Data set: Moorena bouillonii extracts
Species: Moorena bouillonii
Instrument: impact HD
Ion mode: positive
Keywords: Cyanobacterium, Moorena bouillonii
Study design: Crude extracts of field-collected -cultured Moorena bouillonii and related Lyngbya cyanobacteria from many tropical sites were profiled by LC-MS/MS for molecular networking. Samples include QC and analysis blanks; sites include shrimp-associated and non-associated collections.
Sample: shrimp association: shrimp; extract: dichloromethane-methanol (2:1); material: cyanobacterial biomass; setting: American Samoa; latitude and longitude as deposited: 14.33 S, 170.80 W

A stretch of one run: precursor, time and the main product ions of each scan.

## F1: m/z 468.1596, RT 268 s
mz,intensity
153.0380,132
358.2118,129
378.1940,750
379.1973,199
380.1905,239
394.1884,121
414.1717,999
415.1755,254
416.1692,631
417.1700,96
430.1673,270
432.1804,462
433.1819,117
434.1792,224

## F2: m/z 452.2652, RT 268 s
mz,intensity
88.0446,102
120.0754,276
384.2608,794
385.2621,220
386.2569,222
398.2767,265
420.2387,999
421.2406,244
422.2357,653
423.2366,120
434.2523,356
435.2547,134
436.2498,206
452.2648,144

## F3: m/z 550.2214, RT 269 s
mz,intensity
360.2812,203
361.2830,58
396.2598,204
397.2642,56
432.2374,999
433.2415,304
434.2353,564
435.2384,116
436.2346,60
442.2892,159
478.2636,74
514.2424,385
515.2462,106
516.2413,171

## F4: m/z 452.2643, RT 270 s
mz,intensity
120.0754,333
384.2604,788
385.2635,217
386.2551,219
398.2746,222
400.2730,112
420.2409,999
421.2422,258
422.2349,631
423.2412,86
434.2527,268
435.2567,96
436.2492,175
452.2620,165

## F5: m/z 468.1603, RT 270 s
mz,intensity
153.0373,130
358.2127,115
370.2429,147
378.1940,655
379.1974,169
380.1898,181
406.2202,212
408.2183,134
414.1721,999
415.1747,197
416.1691,566
430.1674,195
432.1797,428
434.1788,228

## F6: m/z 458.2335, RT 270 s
mz,intensity
384.2793,489
385.2820,128
386.2590,30
387.2629,22
400.2745,26
420.2577,999
421.2605,245
422.2551,280
423.2535,69
424.2356,35

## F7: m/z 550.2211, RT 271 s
mz,intensity
360.2801,180
396.2601,267
397.2658,76
398.2553,73
432.2374,999
433.2414,254
434.2344,530
435.2374,113
436.2345,38
442.2857,131
478.2687,80
514.2416,367
515.2465,67
516.2398,193

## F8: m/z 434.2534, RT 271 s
mz,intensity
84.0492,40
102.0625,538
126.0113,39
169.0341,104
182.0436,92
360.2269,362
361.2301,96
396.2051,999
397.2084,260
398.2031,375
398.2745,45
399.2051,90
432.1827,43
434.2526,35

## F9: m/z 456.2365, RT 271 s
mz,intensity
120.0743,40
384.2784,432
385.2809,112
386.2566,77
400.2710,22
420.2574,999
421.2611,262
422.2538,346
423.2501,42
424.2291,22
436.2500,44
454.2613,25

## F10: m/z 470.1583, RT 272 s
mz,intensity
370.2408,293
371.2448,209
372.2395,287
378.1927,791
379.1959,277
380.1919,286
408.2193,850
409.2192,231
414.1713,999
415.1760,275
416.1689,638
432.1805,318
434.1770,259
436.2141,336

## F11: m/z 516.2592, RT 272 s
mz,intensity
362.2968,709
363.3003,170
396.2582,24
398.2751,999
399.2781,230
400.2726,267
401.2767,45
434.2515,28
444.3031,316
445.3058,71
480.2800,205
481.2833,57
482.2777,69

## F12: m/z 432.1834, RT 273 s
mz,intensity
102.0624,70
126.0112,35
168.0264,21
169.0342,82
170.0411,25
182.0433,80
360.2271,251
361.2305,59
396.2053,999
397.2085,255
398.2029,322
399.2060,53
432.1831,45
